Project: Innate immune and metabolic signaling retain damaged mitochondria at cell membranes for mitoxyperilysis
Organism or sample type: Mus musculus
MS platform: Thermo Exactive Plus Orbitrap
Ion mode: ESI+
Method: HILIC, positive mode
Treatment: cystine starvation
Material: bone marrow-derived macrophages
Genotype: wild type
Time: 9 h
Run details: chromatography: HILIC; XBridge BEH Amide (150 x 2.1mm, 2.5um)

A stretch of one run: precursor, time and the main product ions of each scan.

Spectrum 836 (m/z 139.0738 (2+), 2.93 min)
55.055 6
56.050 6
57.021 13
58.029 7
68.049 5
68.997 19
69.070 6
70.065 25
79.054 7
81.070 13
84.081 17
94.065 17
95.085 6
96.081 62
97.076 100
98.047 69
98.071 5
98.096 89
110.084 14
111.008 12
111.092 87
122.096 41
124.099 14
139.075 17

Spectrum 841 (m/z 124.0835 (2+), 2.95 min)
73.837 1
82.052 1
83.056 2
83.060 6
124.087 100

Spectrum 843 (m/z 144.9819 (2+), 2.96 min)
58.065 8
62.929 14
100.112 13
103.955 4
121.966 100

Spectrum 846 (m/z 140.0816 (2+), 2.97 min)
57.045 8
58.029 100
81.021 4
98.071 64
99.055 44
122.071 31
140.082 44

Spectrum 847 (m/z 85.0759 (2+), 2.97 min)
85.040 100
85.076 1

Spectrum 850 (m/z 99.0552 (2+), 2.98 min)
54.034 3
55.037 4
56.050 5
57.045 25
57.058 4
58.029 28
58.053 5
58.065 3
71.060 4
71.068 2
72.044 30
81.045 2
81.070 5
82.042 3
82.048 21
99.055 100

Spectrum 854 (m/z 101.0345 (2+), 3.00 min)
55.055 12
56.050 4
57.070 34
58.029 6
59.061 100
60.045 14
101.035 16

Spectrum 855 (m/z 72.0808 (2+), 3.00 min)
54.034 2
55.042 6
57.058 1
72.081 100

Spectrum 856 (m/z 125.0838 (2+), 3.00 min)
83.060 24
84.064 23
84.081 9
97.076 5
125.084 100

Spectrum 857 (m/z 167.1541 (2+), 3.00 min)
96.081 5
122.096 6
124.112 4
125.082 100
150.128 7
167.154 42

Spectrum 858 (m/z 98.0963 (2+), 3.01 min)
54.034 28
56.050 14
57.045 38
70.065 24
71.060 5
79.054 4
81.045 100
81.070 6
98.096 80

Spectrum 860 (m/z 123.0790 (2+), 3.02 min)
82.053 100
123.079 6

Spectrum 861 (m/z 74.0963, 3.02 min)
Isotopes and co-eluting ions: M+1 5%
74.060 1
74.096 100

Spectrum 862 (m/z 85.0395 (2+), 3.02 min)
85.040 100

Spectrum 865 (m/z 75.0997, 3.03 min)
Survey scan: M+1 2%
57.045 1
58.029 1
75.100 100

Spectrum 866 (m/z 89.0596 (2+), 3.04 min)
52.688 2
56.961 3
58.029 4
58.046 3
60.063 2
63.596 3
70.987 3
71.068 5
72.044 17
72.234 3
79.526 3
81.881 2
89.060 100
92.719 3
95.486 3
106.509 3
109.540 3

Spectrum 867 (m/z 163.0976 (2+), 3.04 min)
54.034 100
55.055 6
57.070 19
81.045 62
89.060 17
121.028 11
122.071 58
140.082 4
163.098 29

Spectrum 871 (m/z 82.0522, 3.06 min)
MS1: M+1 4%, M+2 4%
54.034 35
55.037 68
67.029 16
82.052 100

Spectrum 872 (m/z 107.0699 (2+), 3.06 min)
66.034 100
79.054 9
89.060 40

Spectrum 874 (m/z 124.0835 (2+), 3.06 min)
82.053 1
83.056 2
83.060 5
124.087 100

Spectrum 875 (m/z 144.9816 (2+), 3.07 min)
58.065 9
62.929 14
100.112 15
121.966 100

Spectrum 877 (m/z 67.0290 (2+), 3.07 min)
67.029 100
67.054 1

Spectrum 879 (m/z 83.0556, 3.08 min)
55.055 20
56.013 5
56.050 100

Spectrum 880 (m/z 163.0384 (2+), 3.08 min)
54.034 10
55.054 2
57.070 4
68.997 2
81.045 6
89.060 4
91.054 3
95.049 3
107.070 2
121.028 10
122.071 5
163.039 100

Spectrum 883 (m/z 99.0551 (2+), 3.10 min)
54.034 3
55.037 3
56.050 4
57.045 24
57.058 5
58.029 28
58.053 8
58.065 4
59.061 3
71.060 4
71.068 3
72.044 31
81.045 2
81.070 3
82.042 3
82.048 16
84.056 2
99.055 100

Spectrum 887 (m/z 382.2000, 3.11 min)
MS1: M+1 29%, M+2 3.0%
74.096 100

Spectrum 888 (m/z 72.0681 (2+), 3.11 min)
54.034 12
55.042 47
57.045 2
72.068 100

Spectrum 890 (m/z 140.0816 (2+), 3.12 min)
57.045 7
58.029 100
98.071 64
99.055 42
122.071 32
140.082 46

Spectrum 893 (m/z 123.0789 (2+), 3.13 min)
82.052 100
123.079 5

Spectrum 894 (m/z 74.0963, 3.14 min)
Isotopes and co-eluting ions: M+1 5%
74.096 100

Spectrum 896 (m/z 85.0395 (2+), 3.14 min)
85.040 100
85.076 1

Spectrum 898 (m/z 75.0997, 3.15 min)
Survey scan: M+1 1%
58.029 1
75.100 100

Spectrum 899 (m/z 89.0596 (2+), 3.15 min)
50.904 3
57.106 3
64.305 3
65.329 3
65.705 3
65.915 3
67.529 3
71.068 5
72.044 15
75.099 3
76.022 3
84.370 3
89.060 100
93.016 4
105.697 3

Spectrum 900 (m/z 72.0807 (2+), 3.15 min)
54.034 1
55.042 8
55.054 1
72.081 100

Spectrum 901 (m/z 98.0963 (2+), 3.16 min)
54.034 27
56.050 10
57.045 35
70.065 18
71.060 4
81.045 100
81.070 4
98.096 65

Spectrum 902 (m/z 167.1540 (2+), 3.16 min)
96.081 5
122.096 6
124.112 5
125.082 100
150.128 7
167.154 43

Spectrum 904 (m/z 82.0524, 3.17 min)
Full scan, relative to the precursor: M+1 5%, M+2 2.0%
53.703 14
54.034 22
55.037 25
61.808 12
71.505 13
82.053 100

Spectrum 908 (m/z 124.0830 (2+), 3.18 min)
73.838 1
82.052 1
83.056 2
83.060 5
124.087 100

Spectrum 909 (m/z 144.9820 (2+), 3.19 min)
58.065 10
62.929 14
100.112 17
103.955 5
121.966 100

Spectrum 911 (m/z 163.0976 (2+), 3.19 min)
54.034 100
55.055 14
57.070 41
68.997 11
81.045 62
89.060 29
91.054 16
95.049 18
101.096 9
107.070 7
121.028 80
122.071 53
163.098 32
